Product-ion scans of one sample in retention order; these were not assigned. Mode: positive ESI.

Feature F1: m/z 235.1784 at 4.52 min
MAJOR: 86.098 235.180. MINOR: 97.994 117.996 154.961 170.983 192.952 194.983 195.936 201.022 210.927 210.960 211.944 212.991 218.126 229.958 229.997 232.081.

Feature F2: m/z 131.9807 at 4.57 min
MAJOR: 113.963 122.017 131.978. MINOR: 110.996 115.843.

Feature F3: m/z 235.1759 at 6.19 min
MAJOR: 86.096 142.097 206.971 219.094 231.935.

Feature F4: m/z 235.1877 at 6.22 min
MAJOR: 86.096 87.103 124.042 213.013 213.953.

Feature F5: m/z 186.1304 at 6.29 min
MAJOR: 127.093 128.103 163.116 181.951 186.134. MINOR: 99.063 114.969 141.089 164.119 176.973 181.125.

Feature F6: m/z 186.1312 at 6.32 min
MAJOR: 163.115 182.123 186.128. MINOR: 99.059 145.106 146.957 164.115 181.125 181.938.

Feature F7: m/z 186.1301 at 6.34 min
MAJOR: 145.106 163.116 163.974 181.128 186.128. MINOR: 107.055 126.021 158.011 164.121 179.978.

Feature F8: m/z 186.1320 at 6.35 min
MAJOR: 163.114 181.130 186.131. MINOR: 94.039 97.046 97.990 127.078 131.044 145.101 157.976 164.111 165.115 176.024 177.015 183.126.

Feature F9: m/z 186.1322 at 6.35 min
MAJOR: 163.115 181.125 186.131. MINOR: 77.005 79.022 105.040 114.095 120.045 121.105 128.096 145.102 146.113 164.118 182.135 183.122.

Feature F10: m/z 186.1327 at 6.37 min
MAJOR: 163.116 181.124 186.132. MINOR: 75.026 107.051 121.068 127.095 145.103 164.131 164.980 165.102 181.952 183.033.

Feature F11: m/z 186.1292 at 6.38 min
MAJOR: 163.114 181.126 186.130. MINOR: 82.944 126.038 127.087 128.093 143.965 145.104 146.099 162.101 163.944 164.123 165.112.

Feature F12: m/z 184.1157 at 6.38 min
MAJOR: 97.971 159.967 161.099 179.107 184.115. MINOR: 77.002 101.042 141.957 144.085 145.103 161.975 163.116 165.090 180.113.

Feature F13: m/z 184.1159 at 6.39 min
MAJOR: 161.100 184.115. MINOR: 107.059 127.092 131.971 155.106 156.137 159.967 163.117 179.112 180.112 181.123.

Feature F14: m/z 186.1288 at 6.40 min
MAJOR: 163.114 164.118 181.127 186.130. MINOR: 75.028 81.001 93.035 114.971 115.053 117.071 128.096 145.930 181.946.

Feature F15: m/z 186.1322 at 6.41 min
MAJOR: 145.107 163.118 181.124 186.130. MINOR: 93.038 100.059 123.066 127.092 128.099 146.006 162.109 163.195 164.111 165.116.

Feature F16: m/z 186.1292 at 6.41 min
MAJOR: 145.103 163.114 181.123 186.129. MINOR: 89.042 93.036 99.065 100.061 121.070 127.092 143.089 146.111 146.969 164.117 177.012 181.951 182.128.

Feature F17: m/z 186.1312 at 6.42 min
MAJOR: 163.115 181.124 186.130. MINOR: 97.073 99.065 103.039 117.079 121.063 127.095 145.051 145.104 164.117 182.129.

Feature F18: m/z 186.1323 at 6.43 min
MAJOR: 163.115 181.126 186.130. MINOR: 93.037 127.093 145.106 164.117 165.113 176.949.

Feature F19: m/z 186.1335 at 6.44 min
MAJOR: 145.104 163.116 181.126 186.133. MINOR: 77.007 107.048 127.099 128.098 135.084 146.115 163.095 164.115 165.154 181.956 182.126.

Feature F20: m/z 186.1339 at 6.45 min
MAJOR: 163.114 181.125. MINOR: 75.024 79.020 99.061 107.050 125.035 126.886 127.094 145.106 146.103 146.959 157.135 164.112 165.114 167.102 177.016 182.128.

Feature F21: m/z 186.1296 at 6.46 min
MAJOR: 145.103 163.115 181.126 186.131. MINOR: 77.006 93.039 99.061 115.055 117.979 121.069 127.093 162.950 164.118 167.072 167.114 177.019 178.885 179.983 182.135.

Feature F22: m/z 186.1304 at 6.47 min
MAJOR: 163.114 181.125 186.131. MINOR: 89.042 100.064 107.059 119.979 127.096 128.093 145.104 162.930 164.116 167.065 180.017 182.127 183.120.

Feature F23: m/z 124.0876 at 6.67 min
MAJOR: 124.038 124.088. MINOR: 123.046 124.191.

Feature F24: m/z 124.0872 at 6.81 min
MAJOR: 124.089. MINOR: 95.059 116.972.

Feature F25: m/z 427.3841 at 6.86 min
MAJOR: 324.324 427.389. MINOR: 197.083 267.263 296.857 325.323 326.342 327.133 367.262 385.956 408.334 425.232.

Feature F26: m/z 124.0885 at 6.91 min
MAJOR: 124.087. MINOR: 123.077 124.036 124.441.

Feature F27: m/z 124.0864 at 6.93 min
MAJOR: 124.088. MINOR: 123.089 124.036.

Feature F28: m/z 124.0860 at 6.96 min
MAJOR: 124.087. MINOR: 123.081 124.036.

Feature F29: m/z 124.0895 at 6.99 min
MAJOR: 124.087. MINOR: 107.060.

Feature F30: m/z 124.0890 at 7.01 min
MAJOR: 124.087. MINOR: 123.094 124.037 124.057 124.114.

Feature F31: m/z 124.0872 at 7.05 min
MAJOR: 124.087. MINOR: 124.040.

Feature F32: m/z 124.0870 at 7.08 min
MAJOR: 124.087. MINOR: 108.043.

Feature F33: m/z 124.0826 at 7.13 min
MAJOR: 83.062 113.963.

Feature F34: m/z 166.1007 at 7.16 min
MAJOR: 124.086 166.098. MINOR: 148.086 149.083 150.069.

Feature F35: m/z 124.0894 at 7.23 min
MAJOR: 124.088. MINOR: 83.064 105.955.

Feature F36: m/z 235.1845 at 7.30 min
MAJOR: 235.181. MINOR: 86.098 87.099 178.059.

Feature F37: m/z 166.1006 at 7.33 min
MAJOR: 124.087 166.097. MINOR: 123.093 125.091.

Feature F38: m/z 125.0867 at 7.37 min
MAJOR: 124.087 125.084. MINOR: 123.811 124.032.

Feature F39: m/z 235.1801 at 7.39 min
MAJOR: 235.182. MINOR: 86.096.

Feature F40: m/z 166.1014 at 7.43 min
MAJOR: 166.098. MINOR: 124.051 124.088 124.109 148.088 149.069.

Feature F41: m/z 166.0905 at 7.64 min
MAJOR: 124.087 125.071 125.092.

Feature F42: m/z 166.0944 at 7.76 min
MAJOR: 124.087 166.098. MINOR: 95.023 148.091.

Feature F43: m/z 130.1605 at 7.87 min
MAJOR: 130.159. MINOR: 85.038.

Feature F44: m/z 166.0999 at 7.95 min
MAJOR: 124.088 166.097. MINOR: 107.083 125.067.

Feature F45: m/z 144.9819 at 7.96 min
MAJOR: 104.043 121.965 144.984. MINOR: 85.038 101.074 103.054.

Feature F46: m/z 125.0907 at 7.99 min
MAJOR: 124.087 125.087. MINOR: 124.036 125.036.

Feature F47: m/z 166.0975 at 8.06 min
MAJOR: 166.099. MINOR: 124.087 125.068 125.093 126.076 126.099 148.093.

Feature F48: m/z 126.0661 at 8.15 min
MAJOR: 126.065. MINOR: 124.083.

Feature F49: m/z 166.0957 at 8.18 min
MAJOR: 166.098. MINOR: 124.088 125.070 125.086 148.090.

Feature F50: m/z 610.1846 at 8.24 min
MAJOR: 267.002 285.007 286.019 299.062 355.075 357.072 610.185. MINOR: 109.972 157.123 167.059 240.089 245.118 270.136 277.173 281.052 281.168 282.060 283.024 287.012 298.882 303.022 356.067 373.084 407.298 427.246 591.519 593.010 607.379.

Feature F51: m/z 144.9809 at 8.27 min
MAJOR: 104.044 121.967. MINOR: 103.049 103.960 117.978 122.969 123.970 131.965.

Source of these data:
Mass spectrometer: maXis
Run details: run type: blank
Data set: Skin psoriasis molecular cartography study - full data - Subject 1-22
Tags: Skin, Psoriasis
